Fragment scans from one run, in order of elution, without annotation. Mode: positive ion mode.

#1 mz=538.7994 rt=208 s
86.102=31 | 120.085=53 | 157.135=31 | 185.128=39 | 185.164=93 | 201.125=52 | 211.145=48 | 213.159=100 | 215.143=37 | 217.116=32 | 236.117=36 | 243.133=33 | 265.157=33 | 279.172=33 | 313.173=49 | 341.170=39 | 359.190=31 | 458.222=62

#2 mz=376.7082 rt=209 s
86.101=15 | 101.075=6 | 110.076=10 | 116.075=6 | 120.085=11 | 129.107=7 | 142.128=5 | 143.122=10 | 157.136=12 | 166.062=5 | 185.128=4 | 187.145=100 | 197.130=11 | 207.124=9 | 215.140=9 | 235.121=26 | 243.137=6 | 306.158=10

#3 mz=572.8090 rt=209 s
120.083=29 | 158.101=25 | 171.152=46 | 187.106=20 | 197.134=24 | 199.146=49 | 199.179=25 | 203.123=100 | 213.161=29 | 229.120=25 | 229.154=48 | 231.115=26 | 240.098=24 | 243.132=23 | 314.173=23 | 328.118=25 | 357.175=27 | 486.217=20

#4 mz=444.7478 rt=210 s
86.102=17 | 115.090=43 | 143.085=59 | 143.122=24 | 147.116=21 | 159.094=100 | 171.113=12 | 187.110=26 | 197.130=12 | 204.136=67 | 215.138=16 | 226.120=14 | 242.152=15 | 244.130=14 | 258.146=24 | 329.218=15 | 390.213=73 | 391.216=24

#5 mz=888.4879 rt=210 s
204.093=4 | 244.129=5 | 345.194=5 | 390.213=19 | 400.214=11 | 442.235=4 | 459.198=4 | 471.294=6 | 499.291=14 | 500.280=4 | 502.244=4 | 560.322=9 | 647.345=5 | 742.382=4 | 884.500=4 | 885.402=4 | 886.443=5 | 888.491=100

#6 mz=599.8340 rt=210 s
86.102=45 | 127.089=60 | 129.106=34 | 155.082=78 | 169.098=31 | 187.148=30 | 198.091=46 | 201.123=31 | 213.159=30 | 215.141=32 | 242.111=36 | 248.161=100 | 342.201=42 | 371.189=36 | 371.225=38 | 492.295=52 | 492.791=36 | 520.803=30

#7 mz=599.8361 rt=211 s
147.079=7 | 169.100=26 | 201.125=11 | 203.139=12 | 229.119=9 | 229.155=8 | 254.184=9 | 277.153=8 | 282.180=30 | 326.169=18 | 371.228=100 | 372.231=22 | 397.207=56 | 398.210=12 | 482.297=8 | 510.291=38 | 511.295=8 | 599.845=7

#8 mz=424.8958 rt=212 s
84.087=30 | 86.102=24 | 102.060=28 | 129.105=57 | 130.090=24 | 136.078=20 | 147.115=30 | 185.056=18 | 186.124=29 | 197.130=23 | 201.126=16 | 204.136=100 | 213.050=15 | 215.139=28 | 217.081=27 | 226.119=34 | 243.143=30 | 317.217=41

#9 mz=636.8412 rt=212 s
204.135=23 | 215.139=13 | 230.077=16 | 263.138=100 | 293.147=16 | 323.158=38 | 341.171=24 | 359.178=37 | 426.202=16 | 440.214=23 | 470.226=44 | 488.233=18 | 506.246=23 | 555.281=30 | 585.292=50 | 586.296=13 | 621.311=47 | 636.842=57

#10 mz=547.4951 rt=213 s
120.085=100 | 129.103=26 | 185.093=33 | 187.108=42 | 187.145=29 | 199.182=32 | 201.124=49 | 213.161=37 | 215.138=28 | 227.175=33 | 229.118=36 | 263.141=55 | 284.160=92 | 285.159=31 | 298.143=27 | 314.172=27 | 315.165=31 | 431.225=45

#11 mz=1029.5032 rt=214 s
201.135=4 | 228.133=4 | 429.193=4 | 443.205=4 | 446.259=17 | 447.269=7 | 481.239=4 | 486.171=4 | 663.304=4 | 717.175=4 | 786.291=9 | 814.381=4 | 1026.495=7 | 1026.530=8 | 1026.598=9 | 1027.531=5 | 1027.948=4 | 1029.508=100

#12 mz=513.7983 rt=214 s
104.058=19 | 120.085=19 | 143.121=10 | 191.119=7 | 206.100=30 | 248.161=12 | 251.121=100 | 252.123=16 | 271.140=9 | 279.117=25 | 282.146=9 | 288.135=5 | 306.145=5 | 350.155=6 | 428.251=8 | 442.276=6 | 446.258=36 | 447.263=9

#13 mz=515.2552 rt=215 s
104.056=11 | 120.084=23 | 171.115=11 | 199.182=12 | 206.101=23 | 215.138=11 | 219.118=10 | 229.150=9 | 248.160=11 | 251.122=100 | 252.124=14 | 253.120=9 | 279.114=25 | 288.134=7 | 350.157=9 | 442.276=8 | 446.260=42 | 447.259=11

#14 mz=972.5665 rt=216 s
204.087=9 | 213.122=10 | 229.126=8 | 229.152=15 | 230.114=7 | 253.125=6 | 301.107=6 | 301.148=8 | 414.232=10 | 586.266=8 | 614.316=7 | 727.405=8 | 798.466=7 | 855.343=6 | 955.550=7 | 969.520=8 | 970.452=18 | 972.575=100

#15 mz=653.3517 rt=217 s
86.101=11 | 143.120=56 | 171.114=74 | 175.119=12 | 215.140=16 | 230.076=13 | 232.138=21 | 244.164=32 | 263.139=12 | 359.120=11 | 488.160=13 | 493.202=15 | 568.347=56 | 569.349=17 | 639.380=22 | 650.846=76 | 651.347=100 | 651.849=14

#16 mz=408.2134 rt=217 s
84.052=25 | 86.101=34 | 102.059=23 | 110.077=19 | 120.084=100 | 128.112=19 | 129.070=12 | 129.113=17 | 136.079=48 | 143.117=11 | 159.095=13 | 166.087=27 | 170.120=17 | 194.118=13 | 197.130=53 | 201.124=21 | 215.139=61 | 230.138=13

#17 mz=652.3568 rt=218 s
143.122=100 | 144.067=49 | 171.116=87 | 172.062=51 | 215.137=23 | 231.097=34 | 244.165=57 | 325.184=28 | 358.208=25 | 401.706=22 | 493.202=39 | 568.341=77 | 569.344=33 | 639.376=55 | 640.383=25 | 649.347=25 | 650.355=32 | 650.841=27

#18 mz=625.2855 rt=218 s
120.086=11 | 156.081=11 | 201.126=5 | 215.140=6 | 237.125=23 | 245.112=24 | 263.138=7 | 265.116=25 | 270.179=18 | 363.172=5 | 383.262=9 | 412.191=5 | 419.695=8 | 420.199=5 | 622.028=100 | 623.033=38 | 623.337=12 | 625.290=12

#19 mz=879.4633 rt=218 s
136.078=9 | 147.115=6 | 249.162=8 | 260.198=19 | 277.155=10 | 282.177=4 | 375.224=12 | 487.287=6 | 558.327=8 | 585.359=9 | 672.372=6 | 740.893=24 | 741.386=13 | 741.892=6 | 870.961=5 | 876.504=4 | 877.423=6 | 879.466=100

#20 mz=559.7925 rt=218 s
86.102=30 | 131.083=31 | 147.115=42 | 159.080=74 | 187.148=20 | 199.181=28 | 201.125=49 | 215.140=30 | 217.079=25 | 229.116=20 | 258.143=21 | 274.099=27 | 297.155=52 | 315.164=100 | 400.255=25 | 410.241=34 | 428.249=22 | 445.274=29

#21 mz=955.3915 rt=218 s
213.127=26 | 259.088=32 | 301.102=60 | 374.120=27 | 430.148=34 | 527.160=26 | 545.169=55 | 632.198=25 | 715.245=62 | 741.351=65 | 786.280=85 | 787.272=44 | 804.283=55 | 894.345=100 | 895.344=42 | 896.322=26 | 917.379=55 | 952.454=28

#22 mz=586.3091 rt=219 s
86.102=18 | 136.079=75 | 147.113=15 | 183.151=52 | 185.165=17 | 199.182=14 | 211.145=30 | 215.136=16 | 229.119=17 | 229.155=16 | 247.116=13 | 249.161=100 | 250.163=24 | 260.197=42 | 277.153=39 | 326.172=32 | 375.222=26 | 396.220=12

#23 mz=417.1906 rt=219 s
110.076=51 | 120.083=38 | 136.079=72 | 143.120=27 | 156.079=70 | 166.063=18 | 171.113=15 | 185.129=16 | 187.105=16 | 193.098=16 | 207.124=21 | 225.097=33 | 235.119=41 | 237.123=100 | 243.109=33 | 245.185=19 | 283.146=17 | 400.157=26

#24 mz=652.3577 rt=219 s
136.076=23 | 143.121=75 | 171.115=100 | 172.062=28 | 201.124=23 | 215.141=25 | 227.172=20 | 229.156=21 | 231.102=21 | 244.164=55 | 263.139=29 | 325.184=21 | 358.208=20 | 493.193=23 | 568.342=66 | 639.380=35 | 649.320=31 | 650.302=21

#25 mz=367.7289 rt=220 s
86.100=22 | 110.074=17 | 120.082=38 | 130.058=14 | 143.123=12 | 157.137=36 | 166.063=21 | 166.086=18 | 173.130=66 | 181.112=20 | 207.124=47 | 208.087=12 | 209.102=68 | 213.112=14 | 219.092=17 | 235.118=100 | 236.125=19 | 306.156=23

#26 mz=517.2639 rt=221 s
136.078=53 | 143.119=28 | 150.059=42 | 173.091=43 | 173.131=39 | 189.086=28 | 197.128=29 | 215.139=100 | 216.138=28 | 229.156=30 | 233.094=39 | 243.128=30 | 251.108=37 | 255.141=29 | 272.120=27 | 286.178=32 | 397.201=34 | 435.188=38

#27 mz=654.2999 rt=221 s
143.120=100 | 171.114=92 | 173.131=29 | 185.167=17 | 201.123=28 | 215.138=19 | 225.161=21 | 229.116=18 | 229.154=21 | 263.138=18 | 270.182=51 | 355.197=19 | 371.223=31 | 372.226=19 | 637.247=29 | 651.328=19 | 652.304=24 | 654.305=25

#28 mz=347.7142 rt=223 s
86.102=34 | 110.075=69 | 120.086=12 | 132.106=11 | 166.063=11 | 178.135=22 | 205.145=9 | 214.153=9 | 223.155=68 | 224.160=12 | 233.141=18 | 242.148=10 | 250.170=9 | 251.150=100 | 252.154=21 | 268.180=10 | 302.168=9 | 344.177=21

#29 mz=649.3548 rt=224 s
143.122=88 | 169.100=34 | 169.135=38 | 171.113=100 | 187.072=72 | 197.132=62 | 201.125=84 | 215.142=33 | 228.099=48 | 268.166=66 | 284.197=90 | 316.112=34 | 357.246=33 | 371.231=67 | 375.148=39 | 495.288=46 | 561.216=36 | 647.350=45

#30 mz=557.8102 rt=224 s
172.117=13 | 173.128=18 | 186.123=12 | 199.182=17 | 201.125=18 | 213.159=12 | 214.120=14 | 217.138=100 | 218.144=16 | 227.176=17 | 229.155=17 | 245.133=28 | 260.198=15 | 272.128=11 | 327.200=32 | 340.182=11 | 486.293=32 | 487.298=13

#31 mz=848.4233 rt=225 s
147.114=9 | 213.125=11 | 215.103=9 | 279.143=9 | 314.171=10 | 429.198=24 | 443.213=40 | 444.219=10 | 487.250=10 | 514.289=17 | 542.281=100 | 543.284=28 | 808.002=17 | 844.466=14 | 845.454=18 | 846.398=13 | 846.469=24 | 848.430=27

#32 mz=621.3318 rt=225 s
143.118=22 | 171.112=33 | 187.074=24 | 200.140=96 | 201.128=23 | 204.135=20 | 215.136=16 | 228.136=64 | 244.126=17 | 253.153=21 | 263.138=20 | 286.136=19 | 300.157=28 | 341.217=58 | 427.229=23 | 445.241=28 | 516.313=21 | 619.341=100

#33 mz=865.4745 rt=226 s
171.112=28 | 175.124=25 | 264.144=26 | 284.194=40 | 371.226=75 | 381.161=26 | 443.211=34 | 477.275=28 | 511.287=36 | 658.343=51 | 715.369=25 | 844.403=27 | 862.441=52 | 862.501=29 | 863.377=29 | 863.516=26 | 863.921=25 | 865.480=100

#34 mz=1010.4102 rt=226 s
234.148=14 | 387.144=9 | 391.203=8 | 420.225=24 | 492.232=8 | 548.282=12 | 573.229=24 | 574.236=14 | 630.256=15 | 793.315=13 | 817.407=12 | 998.937=16 | 999.414=18 | 999.913=12 | 1000.414=13 | 1007.465=12 | 1008.500=24 | 1010.425=100

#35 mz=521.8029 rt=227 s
120.085=100 | 143.121=61 | 157.100=10 | 171.115=63 | 185.094=22 | 217.134=14 | 231.170=8 | 245.129=10 | 263.140=9 | 273.161=8 | 298.175=14 | 318.180=18 | 329.191=24 | 363.219=82 | 363.720=30 | 428.260=41 | 436.753=33 | 437.252=12

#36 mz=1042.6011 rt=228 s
187.108=3 | 211.148=3 | 310.183=6 | 311.171=4 | 360.158=3 | 388.218=4 | 429.256=3 | 557.204=3 | 603.344=4 | 621.297=3 | 647.309=4 | 722.397=3 | 746.363=5 | 754.330=4 | 875.368=4 | 922.019=4 | 995.470=4 | 1042.605=100

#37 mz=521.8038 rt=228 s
120.084=100 | 121.088=11 | 143.121=57 | 171.115=58 | 185.094=25 | 217.133=13 | 218.103=15 | 245.127=8 | 280.167=10 | 298.175=14 | 318.182=14 | 329.194=23 | 331.186=13 | 363.220=55 | 363.722=14 | 428.262=32 | 436.754=23 | 437.257=9

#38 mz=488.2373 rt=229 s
86.102=20 | 102.060=17 | 120.085=27 | 126.057=19 | 129.105=32 | 141.107=15 | 147.115=16 | 155.122=17 | 166.052=100 | 175.122=15 | 197.130=19 | 200.139=40 | 201.123=16 | 215.141=22 | 229.153=20 | 235.108=20 | 263.141=27 | 488.237=20

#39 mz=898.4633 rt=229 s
132.103=6 | 229.155=100 | 230.157=20 | 263.140=10 | 287.132=15 | 303.176=9 | 373.213=7 | 424.178=8 | 472.275=8 | 565.285=7 | 585.361=6 | 630.291=8 | 645.308=6 | 731.325=7 | 895.441=10 | 896.432=20 | 896.532=7 | 898.452=14

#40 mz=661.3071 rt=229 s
86.101=28 | 120.084=24 | 143.120=78 | 147.078=40 | 171.116=68 | 187.147=23 | 201.126=31 | 213.159=24 | 215.139=48 | 229.153=27 | 264.141=26 | 272.167=26 | 284.196=100 | 385.242=56 | 471.256=51 | 472.264=24 | 637.253=25 | 661.299=56

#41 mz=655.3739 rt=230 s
86.101=15 | 130.053=17 | 136.079=26 | 147.079=71 | 199.184=13 | 201.125=12 | 212.105=27 | 240.101=17 | 258.106=11 | 260.160=40 | 296.197=20 | 325.186=35 | 385.244=9 | 454.228=21 | 471.254=100 | 472.254=26 | 513.298=14 | 584.342=22

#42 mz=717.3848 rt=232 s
159.074=15 | 169.136=23 | 185.092=23 | 197.132=17 | 201.123=35 | 211.148=17 | 243.133=16 | 263.139=18 | 272.160=100 | 298.175=22 | 299.171=94 | 300.176=22 | 312.160=15 | 397.240=17 | 419.226=30 | 446.238=16 | 447.239=17 | 472.274=25

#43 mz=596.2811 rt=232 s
120.084=25 | 129.107=15 | 136.078=18 | 146.066=19 | 199.182=50 | 201.124=100 | 215.142=23 | 227.184=15 | 229.116=20 | 249.169=14 | 251.118=30 | 260.166=14 | 263.138=18 | 293.135=21 | 377.142=17 | 394.174=14 | 446.267=16 | 594.345=32

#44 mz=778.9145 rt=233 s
175.122=19 | 288.203=26 | 298.137=40 | 316.149=38 | 385.169=71 | 403.182=66 | 416.261=25 | 470.261=18 | 480.244=19 | 487.297=29 | 488.279=18 | 498.255=94 | 499.258=35 | 516.263=55 | 585.285=46 | 603.295=71 | 604.299=21 | 778.919=100

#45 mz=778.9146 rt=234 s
203.067=19 | 288.154=18 | 288.203=22 | 298.138=50 | 316.150=44 | 385.171=75 | 386.175=19 | 403.182=62 | 416.258=22 | 480.242=23 | 487.299=26 | 498.255=100 | 499.260=23 | 516.266=40 | 585.287=49 | 603.298=68 | 604.300=23 | 778.921=50

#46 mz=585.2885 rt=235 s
120.082=18 | 147.114=8 | 159.096=8 | 166.051=77 | 185.166=23 | 201.124=13 | 213.161=20 | 215.140=11 | 227.174=8 | 229.121=8 | 229.157=11 | 258.143=8 | 277.150=8 | 295.164=10 | 308.165=8 | 324.138=8 | 541.270=8 | 585.288=100

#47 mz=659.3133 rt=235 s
129.109=9 | 136.079=100 | 147.114=28 | 183.151=13 | 213.161=14 | 215.141=41 | 216.097=9 | 229.155=12 | 233.125=13 | 261.125=11 | 273.136=9 | 276.155=11 | 407.194=10 | 522.223=11 | 637.247=10 | 638.241=11 | 657.338=12 | 659.309=12

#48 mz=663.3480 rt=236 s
120.086=8 | 136.077=9 | 143.121=10 | 159.095=5 | 185.165=7 | 201.121=4 | 215.139=100 | 216.140=11 | 217.136=4 | 219.107=4 | 229.100=4 | 229.152=11 | 263.138=10 | 294.222=6 | 328.217=5 | 400.212=5 | 661.270=6 | 661.366=7

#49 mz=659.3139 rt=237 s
120.084=16 | 136.080=100 | 147.115=22 | 159.091=15 | 201.125=30 | 213.158=16 | 215.141=34 | 217.121=17 | 229.117=16 | 229.157=27 | 233.128=16 | 243.132=19 | 300.187=27 | 303.175=19 | 330.171=16 | 407.193=17 | 414.195=17 | 659.318=23

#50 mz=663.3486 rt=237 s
120.084=22 | 136.079=34 | 157.136=13 | 171.117=13 | 180.104=17 | 185.128=10 | 201.124=11 | 215.139=100 | 229.154=19 | 263.136=21 | 276.134=11 | 342.127=12 | 371.198=17 | 401.165=10 | 417.206=14 | 426.206=10 | 550.291=12 | 661.340=11

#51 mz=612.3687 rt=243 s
86.103=17 | 157.136=67 | 158.141=14 | 171.114=13 | 185.131=48 | 242.152=100 | 270.180=35 | 284.198=13 | 318.176=13 | 327.241=48 | 328.242=18 | 341.216=34 | 355.233=60 | 426.305=14 | 431.263=13 | 454.301=44 | 455.303=16 | 612.370=11

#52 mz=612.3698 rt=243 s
157.136=100 | 158.139=12 | 171.115=13 | 185.131=67 | 242.151=94 | 270.181=44 | 284.195=13 | 318.177=13 | 327.241=54 | 328.245=18 | 341.220=25 | 355.233=54 | 356.234=15 | 383.266=17 | 426.305=28 | 454.305=50 | 455.301=16 | 567.386=16

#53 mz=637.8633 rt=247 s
86.102=7 | 199.145=17 | 199.181=63 | 200.186=9 | 227.175=100 | 228.178=16 | 263.137=9 | 312.231=7 | 326.243=69 | 327.249=14 | 362.203=9 | 397.314=10 | 425.311=30 | 426.311=9 | 475.288=7 | 489.304=10 | 588.376=10 | 637.868=7

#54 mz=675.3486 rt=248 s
102.055=12 | 120.087=11 | 129.106=11 | 136.079=16 | 155.083=14 | 157.133=11 | 165.058=10 | 187.150=10 | 215.139=15 | 283.142=12 | 297.125=16 | 302.151=17 | 428.256=12 | 451.199=100 | 452.205=28 | 596.345=11 | 673.271=42 | 673.401=12

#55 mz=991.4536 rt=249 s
136.077=8 | 203.111=7 | 218.152=8 | 389.212=12 | 465.212=7 | 513.203=11 | 520.260=11 | 588.293=7 | 668.395=17 | 704.294=7 | 719.248=7 | 831.467=13 | 857.391=13 | 988.000=9 | 988.481=46 | 989.476=26 | 989.607=7 | 991.459=100

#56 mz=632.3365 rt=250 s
159.094=12 | 173.131=17 | 183.115=34 | 199.144=12 | 200.143=35 | 201.124=27 | 204.133=18 | 211.109=24 | 212.105=22 | 228.134=100 | 229.127=13 | 229.152=14 | 246.133=12 | 316.149=13 | 351.204=12 | 466.229=16 | 518.778=27 | 565.309=12

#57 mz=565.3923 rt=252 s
86.103=4 | 116.076=3 | 120.086=5 | 136.077=6 | 143.123=3 | 158.091=6 | 173.132=3 | 175.123=12 | 183.155=4 | 197.130=3 | 200.133=3 | 217.134=3 | 386.172=3 | 460.198=3 | 512.350=3 | 563.289=3 | 563.346=3 | 565.393=100

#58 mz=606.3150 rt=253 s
120.084=16 | 136.080=9 | 143.117=10 | 159.095=10 | 173.131=11 | 183.151=12 | 206.118=100 | 217.093=7 | 229.155=13 | 236.131=9 | 263.135=9 | 277.191=43 | 278.195=18 | 293.181=11 | 440.256=47 | 441.255=12 | 458.266=47 | 459.265=10

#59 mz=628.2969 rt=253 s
86.103=11 | 120.084=20 | 136.080=8 | 143.119=9 | 147.117=19 | 155.089=10 | 156.080=8 | 159.092=8 | 173.128=13 | 180.107=7 | 183.118=11 | 185.136=7 | 185.169=10 | 202.128=9 | 212.100=8 | 213.087=7 | 229.116=7 | 628.302=100

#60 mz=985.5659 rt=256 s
207.071=7 | 296.125=8 | 303.170=7 | 383.111=8 | 447.147=9 | 641.354=12 | 641.390=9 | 712.390=7 | 740.436=22 | 747.322=7 | 819.423=7 | 839.486=12 | 840.510=11 | 944.002=12 | 970.350=7 | 982.498=16 | 983.540=11 | 985.570=100

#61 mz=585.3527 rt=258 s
86.101=20 | 136.080=13 | 173.127=18 | 183.148=13 | 199.181=100 | 200.187=10 | 211.147=17 | 227.175=69 | 229.118=14 | 229.156=23 | 247.130=11 | 263.141=22 | 290.145=11 | 325.140=21 | 342.205=38 | 443.248=12 | 455.287=22 | 583.364=17

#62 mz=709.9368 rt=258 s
136.076=5 | 187.110=5 | 214.120=100 | 215.124=10 | 227.179=7 | 229.154=6 | 244.165=27 | 263.145=5 | 299.206=38 | 311.177=6 | 327.202=68 | 328.209=5 | 357.248=9 | 401.171=5 | 546.838=16 | 547.337=7 | 708.356=5 | 709.945=18

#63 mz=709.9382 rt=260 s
86.102=7 | 120.084=6 | 186.124=9 | 212.103=5 | 214.119=100 | 215.122=11 | 215.139=12 | 218.128=4 | 244.165=35 | 245.174=5 | 299.205=26 | 311.172=6 | 327.202=59 | 328.204=6 | 546.838=16 | 547.331=10 | 709.933=11

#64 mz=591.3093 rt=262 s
102.062=8 | 110.073=14 | 116.076=9 | 120.086=23 | 159.093=15 | 183.150=9 | 187.089=10 | 191.048=8 | 199.058=7 | 311.166=8 | 343.166=46 | 344.173=100 | 345.174=25 | 351.202=8 | 467.240=14 | 468.248=20 | 589.316=14 | 591.314=31

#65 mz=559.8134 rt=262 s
86.102=16 | 147.080=47 | 159.093=18 | 199.183=40 | 227.176=100 | 229.153=14 | 230.112=19 | 231.098=15 | 248.124=57 | 256.147=22 | 284.142=30 | 326.247=19 | 385.189=16 | 447.196=15 | 513.247=14 | 531.254=48 | 532.266=16 | 558.246=15

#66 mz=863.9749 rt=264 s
173.131=21 | 214.155=16 | 229.154=12 | 242.152=50 | 355.235=27 | 389.213=28 | 466.265=20 | 483.285=23 | 537.298=23 | 554.328=26 | 607.319=14 | 651.338=16 | 668.380=41 | 736.360=16 | 855.474=13 | 861.467=11 | 862.404=13 | 863.986=100

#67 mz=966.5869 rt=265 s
173.129=17 | 201.122=11 | 244.167=100 | 296.193=16 | 357.248=36 | 358.253=13 | 371.187=13 | 385.259=13 | 513.309=38 | 514.306=12 | 570.329=12 | 708.409=11 | 726.408=68 | 727.410=31 | 839.495=53 | 840.508=19 | 964.459=16 | 966.594=74

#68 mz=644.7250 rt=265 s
120.084=28 | 157.136=24 | 183.113=29 | 185.130=29 | 201.126=46 | 212.102=87 | 214.119=23 | 244.164=100 | 245.167=26 | 296.197=31 | 357.248=58 | 513.305=34 | 546.833=29 | 547.384=39 | 565.399=30 | 627.338=26 | 640.432=29 | 642.313=89

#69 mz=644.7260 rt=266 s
86.103=20 | 184.109=14 | 201.125=41 | 212.104=58 | 244.164=100 | 245.168=19 | 296.196=31 | 297.200=19 | 325.183=29 | 357.247=23 | 414.231=14 | 453.244=25 | 513.301=20 | 546.840=24 | 547.339=25 | 627.349=15 | 640.441=27 | 642.313=21

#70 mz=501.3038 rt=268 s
98.100=18 | 110.075=7 | 116.074=14 | 120.088=7 | 134.099=9 | 156.080=7 | 159.123=7 | 180.065=6 | 215.139=6 | 217.173=52 | 238.066=6 | 245.164=100 | 246.168=15 | 259.103=7 | 273.160=21 | 274.160=6 | 276.125=7 | 387.071=9

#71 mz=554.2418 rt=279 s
120.082=7 | 132.076=5 | 132.104=5 | 136.079=6 | 147.117=7 | 157.135=6 | 159.095=15 | 185.161=5 | 187.144=7 | 203.120=6 | 211.087=5 | 463.229=5 | 484.237=7 | 519.325=5 | 520.278=5 | 523.288=6 | 536.240=12 | 554.244=100

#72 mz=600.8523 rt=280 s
143.121=21 | 244.094=100 | 245.096=18 | 263.142=18 | 311.175=53 | 312.168=20 | 329.180=78 | 339.166=29 | 357.176=52 | 358.181=19 | 382.202=19 | 391.237=25 | 410.207=22 | 428.215=34 | 541.299=32 | 542.282=17 | 547.326=39 | 548.334=20

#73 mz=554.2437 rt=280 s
86.103=4 | 120.086=6 | 150.056=5 | 159.121=5 | 180.105=4 | 187.109=7 | 195.084=6 | 314.036=4 | 332.105=6 | 402.160=4 | 474.300=5 | 484.251=7 | 500.225=7 | 536.234=9 | 537.242=4 | 538.240=7 | 551.393=6 | 554.245=100

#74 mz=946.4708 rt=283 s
86.103=11 | 211.173=5 | 221.133=4 | 228.136=5 | 244.163=6 | 245.191=8 | 296.196=5 | 300.118=4 | 303.171=7 | 334.136=5 | 429.291=4 | 523.124=4 | 538.240=4 | 560.266=5 | 571.848=4 | 931.290=4 | 943.996=100 | 944.492=5

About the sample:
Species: Mus musculus
Instrument: maXis 4G
Study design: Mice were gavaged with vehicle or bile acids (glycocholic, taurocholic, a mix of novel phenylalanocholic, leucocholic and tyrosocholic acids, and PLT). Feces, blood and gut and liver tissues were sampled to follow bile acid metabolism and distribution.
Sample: extract: methanol-water (7:3); material: caecum; treatment: PLT bile acid gavage
Data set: Bile acids gavage experiment
